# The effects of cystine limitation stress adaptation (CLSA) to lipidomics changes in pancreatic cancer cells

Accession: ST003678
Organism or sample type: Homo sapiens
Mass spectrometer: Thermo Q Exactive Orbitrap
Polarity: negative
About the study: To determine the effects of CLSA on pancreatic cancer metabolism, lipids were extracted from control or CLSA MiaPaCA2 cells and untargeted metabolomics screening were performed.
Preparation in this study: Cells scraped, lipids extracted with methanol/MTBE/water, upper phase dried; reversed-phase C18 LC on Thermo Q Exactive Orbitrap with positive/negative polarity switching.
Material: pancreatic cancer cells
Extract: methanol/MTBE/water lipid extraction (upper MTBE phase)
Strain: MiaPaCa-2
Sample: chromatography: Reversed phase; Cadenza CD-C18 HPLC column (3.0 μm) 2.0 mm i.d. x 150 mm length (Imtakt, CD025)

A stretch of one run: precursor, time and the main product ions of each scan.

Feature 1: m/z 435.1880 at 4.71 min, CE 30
<mzs>61.9882 152.9967 87.0093 113.0620 99.9264 187.9299 112.9865 218.9342 316.2473 87.0587</mzs>
<intensities>10000 4146 1976 1453 1130 1019 1017 1013 997 966</intensities>

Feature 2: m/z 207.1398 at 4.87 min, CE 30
<mzs>207.1396 162.9838 118.9940 163.0048 187.0000 103.9213 123.9475</mzs>
<intensities>10000 3328 893 617 309 292 148</intensities>

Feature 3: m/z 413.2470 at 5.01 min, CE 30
<mzs>68.9396 61.9882 388.2216 345.9650 286.8055 335.7068 350.1888 311.9060 329.7053 242.7262</mzs>
<intensities>10000 1368 1226 1154 1145 1104 1102 1091 1090 1070</intensities>

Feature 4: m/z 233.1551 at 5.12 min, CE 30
<mzs>233.1551 96.9707 83.0508 164.9577 116.9220 186.9476 100.9269</mzs>
<intensities>10000 252 153 118 63 62 61</intensities>

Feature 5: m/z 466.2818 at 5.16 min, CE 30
<mzs>61.9882 69.0721 69.0741 57.9817 193.0302 61.0313</mzs>
<intensities>10000 3406 984 486 436 420</intensities>

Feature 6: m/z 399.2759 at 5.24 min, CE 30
<mzs>61.9882 87.0094 112.9866 92.9298 96.8919 60.9283 259.7515 123.9887 57.0343</mzs>
<intensities>10000 9863 7832 6626 5869 5718 5366 5098 5083</intensities>

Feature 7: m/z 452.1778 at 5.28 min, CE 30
<mzs>61.9883 255.2331 68.9482 196.0389 68.9463</mzs>
<intensities>10000 6260 2101 966 584</intensities>

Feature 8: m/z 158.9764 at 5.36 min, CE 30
<mzs>115.9218 97.0669 130.9846 57.0344 101.0254 115.0775</mzs>
<intensities>10000 2207 928 809 635 501</intensities>

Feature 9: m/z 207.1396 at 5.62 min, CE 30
<mzs>207.1397 162.9839 118.9941 68.9011 163.0047 61.9882 68.9031 139.0024 160.9481 166.9935</mzs>
<intensities>10000 3997 866 581 562 506 473 313 298 189</intensities>

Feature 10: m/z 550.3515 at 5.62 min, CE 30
<mzs>490.3297 68.8993 61.9882 224.0697 431.2791 66.0116 280.8114 225.9276 311.7920 221.1841</mzs>
<intensities>10000 8936 4919 3044 889 737 723 688 676 638</intensities>

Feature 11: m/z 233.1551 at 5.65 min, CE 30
<mzs>233.1551 96.9706 83.0508 164.9578 116.9219 186.9471</mzs>
<intensities>10000 299 148 104 67 61</intensities>

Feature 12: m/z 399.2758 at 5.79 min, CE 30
<mzs>68.8990 112.9867 68.9007 360.0922 341.7719 83.9402 234.8340 363.7835</mzs>
<intensities>10000 1953 1383 1034 944 941 885 884</intensities>

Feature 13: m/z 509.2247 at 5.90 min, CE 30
<mzs>61.9882 57.0343 375.8352 369.2539 213.9668 354.4020 238.2518 175.9852</mzs>
<intensities>10000 2201 1775 1656 1617 1531 1410 1372</intensities>

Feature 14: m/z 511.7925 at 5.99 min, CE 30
<mzs>61.9882 190.9292 173.9266 146.9396 289.6794 444.7573 112.9868 171.1181 70.9895 420.8477</mzs>
<intensities>10000 3569 2529 2300 2053 1842 1840 1827 1798 1797</intensities>

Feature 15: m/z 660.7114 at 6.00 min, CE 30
<mzs>61.9882 610.6795 472.1926 73.9274 368.1073 52.0150 429.9103 64.8856 78.9168 50.0498</mzs>
<intensities>10000 2544 2418 2372 2316 2289 2235 2194 2045 2017</intensities>

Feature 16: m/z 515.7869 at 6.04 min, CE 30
<mzs>69.0028 69.0007 61.9883 115.9218 112.9866 218.9068 471.1349 125.0380 317.6549 197.9431</mzs>
<intensities>10000 8906 7920 2280 2201 2078 1865 1792 1733 1688</intensities>

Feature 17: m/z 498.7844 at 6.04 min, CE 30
<mzs>61.9883 331.8771 146.9398 162.9344 142.9936 125.0942 146.1599 51.0803</mzs>
<intensities>10000 2678 2595 1871 1866 1835 1768 1700</intensities>

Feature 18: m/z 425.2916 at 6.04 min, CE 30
<mzs>61.9882 69.0896 222.2430 402.3993 187.1255 341.9344 112.9870 379.0443 179.1432 155.0544</mzs>
<intensities>10000 8120 1129 1043 1030 1006 997 965 916 888</intensities>

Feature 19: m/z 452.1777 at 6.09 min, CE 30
<mzs>61.9883 112.9867</mzs>
<intensities>10000 415</intensities>

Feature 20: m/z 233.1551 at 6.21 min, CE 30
<mzs>233.1550 116.9219 100.9271 96.9707 83.0507 99.9269 115.9218 117.9297 145.9246 164.9577</mzs>
<intensities>10000 254 232 220 182 109 101 96 71 64</intensities>

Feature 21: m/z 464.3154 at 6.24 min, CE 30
<mzs>464.3153 140.0129 403.2629 61.9883 78.9594 196.0385 421.2738</mzs>
<intensities>10000 1836 1423 1140 921 105 104</intensities>

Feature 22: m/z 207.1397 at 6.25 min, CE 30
<mzs>207.1396 162.9839 118.9941 61.9882 163.0047 103.9214 160.9482</mzs>
<intensities>10000 5518 1415 1310 887 735 404</intensities>

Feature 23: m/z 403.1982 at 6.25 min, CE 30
<mzs>61.9882 87.0094 112.9869 403.1977 185.0828 144.9928 399.0638 337.7655 391.3255 113.0620</mzs>
<intensities>10000 8750 6812 3364 2703 2278 2148 2102 1975 1970</intensities>

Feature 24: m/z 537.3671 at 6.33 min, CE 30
<mzs>477.3474 168.0439 61.9883 521.4389 189.9208 329.3706 244.7820 215.0773 82.0969 136.0730</mzs>
<intensities>10000 2947 1289 883 840 801 784 782 767 743</intensities>

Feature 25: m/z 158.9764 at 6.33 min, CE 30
<mzs>115.9218 97.0669 130.9846 57.0344 101.0255 115.0775 116.9220</mzs>
<intensities>10000 2173 1022 826 672 458 447</intensities>

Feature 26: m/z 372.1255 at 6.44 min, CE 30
<mzs>115.9218 99.9269 327.1272 116.9296 144.9243 61.9882</mzs>
<intensities>10000 7100 5337 3379 1796 1093</intensities>

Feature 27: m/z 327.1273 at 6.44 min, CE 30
<mzs>116.9296 99.9269 327.1274 115.9217 146.9398 315.1279 174.9568 242.9865 87.0094 191.9474</mzs>
<intensities>10000 6743 6035 3455 1030 757 627 579 518 515</intensities>

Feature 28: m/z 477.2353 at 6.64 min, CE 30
<mzs>61.9883 145.0517 449.8924 367.3999 398.3139 129.9944</mzs>
<intensities>10000 1752 1653 1556 1426 1338</intensities>

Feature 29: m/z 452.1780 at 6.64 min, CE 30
<mzs>61.9883</mzs>
<intensities>10000</intensities>

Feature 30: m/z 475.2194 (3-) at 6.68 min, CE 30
<mzs>112.9865 143.0474 1409.5410 174.9563 1066.0033 233.7148 99.0464 202.1211 140.0212 908.9301</mzs>
<intensities>10000 3235 3047 2822 2722 2671 2651 2527 2438 2406</intensities>

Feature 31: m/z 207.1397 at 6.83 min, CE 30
<mzs>207.1396 162.9838 118.9940 163.0048 61.9882 103.9213 186.9993 160.9482 166.9935 139.0023</mzs>
<intensities>10000 3870 1008 886 474 303 296 283 184 158</intensities>

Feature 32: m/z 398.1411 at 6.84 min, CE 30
<mzs>115.9218 61.9882 99.9269 116.9295 353.1430 143.0747 226.8161 66.9878 342.2036</mzs>
<intensities>10000 8096 6396 2581 2532 1863 1792 1654 1630</intensities>

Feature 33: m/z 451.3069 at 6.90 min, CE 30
<mzs>61.9883 451.3033 196.0387 287.0103 77.0247 305.2343 53.9029 411.6507 379.1836 84.9025</mzs>
<intensities>10000 3157 908 897 806 756 742 733 728 717</intensities>

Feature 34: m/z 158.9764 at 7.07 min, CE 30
<mzs>115.9218 97.0669 130.9846 57.0344 101.0255 115.0775 116.9220</mzs>
<intensities>10000 2457 993 962 654 512 424</intensities>

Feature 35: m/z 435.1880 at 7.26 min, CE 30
<mzs>61.9882 87.0094 97.0669 290.9867 107.0447 54.8922 217.8324 193.0442 147.1631 115.9217</mzs>
<intensities>10000 3962 1630 1132 948 945 934 923 895 877</intensities>

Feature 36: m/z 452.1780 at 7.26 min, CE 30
<mzs>61.9883 112.9865</mzs>
<intensities>10000 453</intensities>

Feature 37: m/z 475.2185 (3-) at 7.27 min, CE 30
<mzs>112.9867 1194.7224 266.6091 137.8299 109.3167 115.7639 181.6263 217.5198 159.6658 99.0461</mzs>
<intensities>10000 5762 5093 4729 4453 4382 4243 4141 4084 4082</intensities>

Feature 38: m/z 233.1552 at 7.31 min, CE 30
<mzs>233.1551 96.9706 83.0507 164.9578</mzs>
<intensities>10000 225 171 88</intensities>

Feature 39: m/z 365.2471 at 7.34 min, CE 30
<mzs>61.9882 221.0037 197.0756 194.0196</mzs>
<intensities>10000 3093 2087 1823</intensities>

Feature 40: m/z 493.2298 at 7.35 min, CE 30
<mzs>69.0132 61.9882 69.0153 87.0096 405.8119 289.7186 450.8555 464.8980 281.7687 318.9239</mzs>
<intensities>10000 9917 3284 2194 1633 1621 1582 1581 1549 1497</intensities>

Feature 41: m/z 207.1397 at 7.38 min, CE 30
<mzs>207.1396 162.9838 118.9941 163.0049 61.9882 103.9214 186.9999</mzs>
<intensities>10000 4451 964 796 569 457 441</intensities>

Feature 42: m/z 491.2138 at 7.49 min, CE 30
<mzs>61.9883 112.9866 57.0344 252.2413 115.9217 400.8782 126.0713 127.0412 65.0819</mzs>
<intensities>10000 2603 1742 1458 1447 1396 1372 1337 1180</intensities>

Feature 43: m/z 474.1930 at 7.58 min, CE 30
<mzs>115.9217 61.9883 99.9268 357.1744 339.6669 397.1438 434.7794 378.9566</mzs>
<intensities>10000 8480 5773 5268 4341 4086 3904 3813</intensities>

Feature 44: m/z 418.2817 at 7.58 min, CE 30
<mzs>61.9883 331.2679 87.0093 140.0129 115.9216 382.1165 175.1694 337.3794 252.1107</mzs>
<intensities>10000 3586 918 742 723 714 568 565 526</intensities>

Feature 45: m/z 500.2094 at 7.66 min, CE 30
<mzs>69.0000 190.9655 383.1914 115.9216 61.9882 385.9872 173.1576 51.9830 50.0049</mzs>
<intensities>10000 3750 3560 3420 1897 990 864 854 754</intensities>

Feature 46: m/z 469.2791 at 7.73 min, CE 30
<mzs>112.9867 61.9883 284.9968 68.9958 442.1739 100.8797 250.9117 305.0025 393.9865 152.9526</mzs>
<intensities>10000 8208 1930 1879 1119 1050 1047 1044 1000 981</intensities>

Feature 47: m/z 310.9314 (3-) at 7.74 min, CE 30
<mzs>174.9569 68.9822 97.2633 293.2122 146.9622 97.2598</mzs>
<intensities>10000 1926 864 779 767 427</intensities>

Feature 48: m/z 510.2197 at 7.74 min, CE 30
<mzs>61.9882 68.9797 284.2672 349.8394 96.0150 420.8506 335.0232 283.2652 92.9536 72.9504</mzs>
<intensities>10000 4895 1631 553 550 534 496 486 465 444</intensities>

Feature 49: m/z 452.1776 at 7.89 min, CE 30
<mzs>61.9883 112.9865</mzs>
<intensities>10000 631</intensities>

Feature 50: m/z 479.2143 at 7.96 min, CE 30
<mzs>69.0660 61.9883 69.0631 115.8850 69.0693 84.0757 86.8625 87.8672</mzs>
<intensities>10000 6328 1591 1354 1265 1182 1011 1010</intensities>

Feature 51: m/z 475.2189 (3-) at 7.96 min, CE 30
<mzs>112.9867 1410.0781 838.1682 1133.9034 582.9906 1393.4696 1408.7756 1264.7529 1111.6077 690.8856</mzs>
<intensities>10000 6870 6826 6279 6172 6128 5962 5894 5732 5669</intensities>

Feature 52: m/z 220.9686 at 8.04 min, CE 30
<mzs>220.9685 141.0122 177.0357 123.9030 152.9795 177.0930 137.0029 175.0620 152.0490 61.9882</mzs>
<intensities>10000 501 406 381 219 209 161 120 119 108</intensities>

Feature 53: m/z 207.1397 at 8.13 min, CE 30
<mzs>207.1396 162.9838 118.9941 61.9883 163.0050 103.9213 186.9999 87.9260</mzs>
<intensities>10000 3933 847 752 702 585 347 262</intensities>

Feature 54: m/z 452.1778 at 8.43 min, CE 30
<mzs>61.9883 112.9866</mzs>
<intensities>10000 1209</intensities>

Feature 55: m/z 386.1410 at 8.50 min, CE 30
<mzs>68.9318 68.9337 115.9217 112.9867 99.9269 143.0721 341.1425 262.2931</mzs>
<intensities>10000 3970 3931 2012 1404 1086 1071 988</intensities>

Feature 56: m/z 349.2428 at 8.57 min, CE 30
<mzs>349.2423 61.9883 96.9611 87.0094 112.9867 145.0516 97.0669 53.9763 254.7896 215.0921</mzs>
<intensities>10000 1946 856 421 208 165 148 120 100 94</intensities>

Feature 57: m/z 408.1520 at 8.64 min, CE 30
<mzs>61.9883 191.9476</mzs>
<intensities>10000 410</intensities>

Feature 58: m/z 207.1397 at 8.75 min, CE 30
<mzs>207.1396 162.9838 118.9940 61.9883 69.0201 163.0050 103.9213 160.9488 186.9999</mzs>
<intensities>10000 4744 1083 641 638 589 417 292 272</intensities>

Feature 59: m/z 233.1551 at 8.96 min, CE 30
<mzs>233.1551 83.0507 96.9706 116.9220 100.9270 186.9474</mzs>
<intensities>10000 215 213 136 132 68</intensities>

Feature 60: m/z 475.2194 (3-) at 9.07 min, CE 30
<mzs>112.9865 531.9781 1079.6423 982.0095 564.6797 320.1711 230.0788 310.8838 112.1941 188.1171</mzs>
<intensities>10000 9668 9116 8887 8682 8501 8438 8276 7993 7837</intensities>

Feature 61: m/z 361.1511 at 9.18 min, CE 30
<mzs>99.0462 87.0093 61.9882 113.0619 112.9866 97.0670 211.2068 124.9530 95.8961 293.3321</mzs>
<intensities>10000 8032 7900 4231 3518 2433 2260 2229 2065 1938</intensities>

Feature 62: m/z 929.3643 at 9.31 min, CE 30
<mzs>78.9594 571.1674 901.3709 206.7816 574.8663 742.5851 387.1476 190.7757 787.6765 264.1593</mzs>
<intensities>10000 1864 1718 1246 1203 1147 1121 1098 1087 1038</intensities>

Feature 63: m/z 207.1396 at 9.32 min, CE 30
<mzs>207.1396 162.9838 118.9941 61.9883 163.0046 103.9212 186.9995</mzs>
<intensities>10000 4128 938 725 692 502 373</intensities>

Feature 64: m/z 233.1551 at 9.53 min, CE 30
<mzs>233.1549 96.9705 83.0506 164.9577 116.9218 100.9270 186.9473</mzs>
<intensities>10000 257 155 83 69 65 60</intensities>

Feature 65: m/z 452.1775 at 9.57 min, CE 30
<mzs>61.9882 112.9867 298.3507</mzs>
<intensities>10000 1958 434</intensities>

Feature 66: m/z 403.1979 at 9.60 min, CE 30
<mzs>68.9033 87.0094 68.9013 61.9882 113.0618 112.9865 403.1988 307.8058 103.9221 243.9962</mzs>
<intensities>10000 7256 6084 2377 2318 2306 1920 1531 1436 1414</intensities>

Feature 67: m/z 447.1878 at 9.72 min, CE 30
<mzs>87.0094 61.9882 174.9570 99.0461 413.9775 97.0670 114.8492 112.9870 370.8927 82.9748</mzs>
<intensities>10000 4153 2954 2761 2157 2015 1959 1957 1907 1895</intensities>

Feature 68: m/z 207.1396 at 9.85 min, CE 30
<mzs>207.1396 162.9838 118.9940 163.0048 61.9882 103.9214 139.0023</mzs>
<intensities>10000 5181 1124 707 611 525 278</intensities>

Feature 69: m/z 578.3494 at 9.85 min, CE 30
<mzs>61.9882 68.8921 68.8940</mzs>
<intensities>10000 2637 723</intensities>

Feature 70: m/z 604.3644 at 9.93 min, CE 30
<mzs>61.9882 68.8303 97.2609 246.8413 141.7682 61.6379 342.4900 153.5947 181.7319 171.6450</mzs>
<intensities>10000 7178 4402 616 549 539 538 527 519 516</intensities>

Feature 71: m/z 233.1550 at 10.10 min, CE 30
<mzs>233.1550 96.9705 83.0507 116.9220 100.9269 164.9578</mzs>
<intensities>10000 254 152 121 94 68</intensities>

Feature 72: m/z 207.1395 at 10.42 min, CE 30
<mzs>207.1395 162.9838 118.9940 61.9883 163.0049 103.9213 139.0024</mzs>
<intensities>10000 4062 1052 514 513 320 180</intensities>

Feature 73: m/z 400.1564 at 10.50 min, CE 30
<mzs>115.9217 99.9269 355.1590 112.9866 116.9293 61.9882 144.9242 256.9852 55.9715 118.1446</mzs>
<intensities>10000 7812 5845 3406 3230 1561 1398 912 720 681</intensities>

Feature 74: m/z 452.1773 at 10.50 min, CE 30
<mzs>61.9882 112.9865</mzs>
<intensities>10000 1209</intensities>

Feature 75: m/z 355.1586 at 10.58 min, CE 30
<mzs>116.9296 355.1584 99.9268 115.9217 343.1589 117.9299 231.0051</mzs>
<intensities>10000 8145 4629 3462 980 461 403</intensities>

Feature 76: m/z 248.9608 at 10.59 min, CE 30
<mzs>112.9867 61.9882 99.9269 180.9227 68.9835</mzs>
<intensities>10000 636 581 508 473</intensities>

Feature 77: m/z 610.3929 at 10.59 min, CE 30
<mzs>355.1586 61.9882 116.9295 99.9267 115.9217 566.4102 340.9292 375.9887 605.2433 363.8986</mzs>
<intensities>10000 9985 4790 1271 1225 889 693 667 653 620</intensities>

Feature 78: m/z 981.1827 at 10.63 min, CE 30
<mzs>954.2535 70.8907 190.9369 402.3294 172.8228 336.7836 278.1564</mzs>
<intensities>10000 9448 9058 8208 8188 8027 7744</intensities>

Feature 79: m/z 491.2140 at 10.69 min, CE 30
<mzs>61.9882 234.9332 57.0343 216.9229 99.0462 260.0318 389.3590 51.0511 110.1332 367.8994</mzs>
<intensities>10000 9233 4470 2411 1554 1159 1057 1053 1041 968</intensities>

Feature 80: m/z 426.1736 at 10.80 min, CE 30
<mzs>61.9882 99.9269 115.9217 381.1730 338.2026 311.9761 150.9557 175.9990 66.0063 81.1116</mzs>
<intensities>10000 3889 2822 958 883 789 759 698 696 672</intensities>

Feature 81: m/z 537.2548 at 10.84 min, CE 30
<mzs>68.9323 61.9881 497.8913 63.9558 282.1202 209.1549 83.8889 221.7686 57.0735</mzs>
<intensities>10000 1204 1034 999 900 872 869 796 762</intensities>

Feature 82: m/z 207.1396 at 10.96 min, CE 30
<mzs>207.1396 162.9838 118.9939 163.0048 61.9883 166.9933 103.9213 186.9993 69.9701 139.0021</mzs>
<intensities>10000 4109 975 553 536 454 394 375 321 262</intensities>

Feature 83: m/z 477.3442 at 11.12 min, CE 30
<mzs>61.9882 69.0571 87.0093 112.9866 69.0591 145.0513 113.0618 137.0132 186.8988 64.9438</mzs>
<intensities>10000 3186 2573 2001 1411 640 535 532 499 488</intensities>

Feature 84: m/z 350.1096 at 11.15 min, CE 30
<mzs>61.9882 129.9767</mzs>
<intensities>10000 418</intensities>

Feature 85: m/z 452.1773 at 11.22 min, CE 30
<mzs>61.9882 112.9867 358.7049</mzs>
<intensities>10000 1788 439</intensities>

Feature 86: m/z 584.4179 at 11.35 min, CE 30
<mzs>61.9883 99.0098 121.1256 169.9936 466.3459 75.9561 142.8510 217.1202</mzs>
<intensities>10000 9282 980 948 928 924 895 888</intensities>

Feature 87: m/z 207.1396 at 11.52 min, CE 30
<mzs>207.1395 162.9837 118.9940 163.0048 139.0021 61.9882 186.9997 103.9213</mzs>
<intensities>10000 4021 949 566 430 425 372 314</intensities>

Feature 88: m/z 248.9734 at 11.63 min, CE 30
<mzs>248.9733 112.9867 69.9422</mzs>
<intensities>10000 2053 89</intensities>

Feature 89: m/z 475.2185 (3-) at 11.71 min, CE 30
<mzs>112.9866 99.0462 115.9218 145.0517 503.1246 144.9925 745.2664 1088.9574 624.5102 709.9789</mzs>
<intensities>10000 3704 3302 3269 2712 2526 2365 2334 2304 2288</intensities>

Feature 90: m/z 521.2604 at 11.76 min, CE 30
<mzs>68.9633 112.9866 61.9882 250.7976 380.1634 87.0093 387.9697 248.9599 228.7668 207.7573</mzs>
<intensities>10000 3506 3350 1094 1086 1035 946 903 889 876</intensities>

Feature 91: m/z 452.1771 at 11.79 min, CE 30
<mzs>61.9882 112.9867 337.1763 62.0267 147.9487</mzs>
<intensities>10000 3386 611 550 518</intensities>

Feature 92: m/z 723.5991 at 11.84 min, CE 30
<mzs>283.2643 284.2677</mzs>
<intensities>10000 559</intensities>

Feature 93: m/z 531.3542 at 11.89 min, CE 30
<mzs>68.9435 173.0463 301.0841 94.9371 440.7526 260.9414 101.8963 137.9809</mzs>
<intensities>10000 1276 1024 951 912 858 813 769</intensities>

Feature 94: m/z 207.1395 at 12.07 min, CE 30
<mzs>207.1395 162.9837 118.9939 163.0048 139.0023 186.9995 166.9934 92.9967 103.9213</mzs>
<intensities>10000 3367 650 608 487 352 283 150 148</intensities>

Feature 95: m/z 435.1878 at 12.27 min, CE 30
<mzs>61.9882 87.0093 310.9928 352.3807 125.8963 291.8037 133.1409 67.8892 397.2224 198.8825</mzs>
<intensities>10000 3367 2008 1863 1812 1670 1660 1567 1511 1500</intensities>

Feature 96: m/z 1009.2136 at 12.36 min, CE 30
<mzs>663.0040 723.8999 708.7347 262.7782 313.9524 178.1115 295.7037 579.8363</mzs>
<intensities>10000 9917 9600 9502 9248 9224 9116 8828</intensities>

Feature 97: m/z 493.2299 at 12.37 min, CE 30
<mzs>69.0234 61.9882 87.0094 112.9866 97.0671 124.8472 113.0618 102.8675 427.9087 379.7840</mzs>
<intensities>10000 6641 1973 1709 1415 1392 1375 1333 1270 1267</intensities>

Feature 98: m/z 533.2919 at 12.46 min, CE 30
<mzs>465.3050 96.9610 112.9867</mzs>
<intensities>10000 1238 428</intensities>

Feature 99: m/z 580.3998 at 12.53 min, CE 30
<mzs>520.3770 69.0741 69.0723 61.9882 224.0708 97.8664 133.8580 287.6873 106.0785 75.9164</mzs>
<intensities>10000 5498 1655 1108 808 786 782 706 705 698</intensities>

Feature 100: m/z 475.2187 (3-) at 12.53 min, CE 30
<mzs>112.9866 444.3305 1118.9570 145.0512 113.0619 1197.2723 189.3288 950.5612 582.7988 373.5625</mzs>
<intensities>10000 2749 2715 2705 2683 2559 2448 2382 2295 2269</intensities>
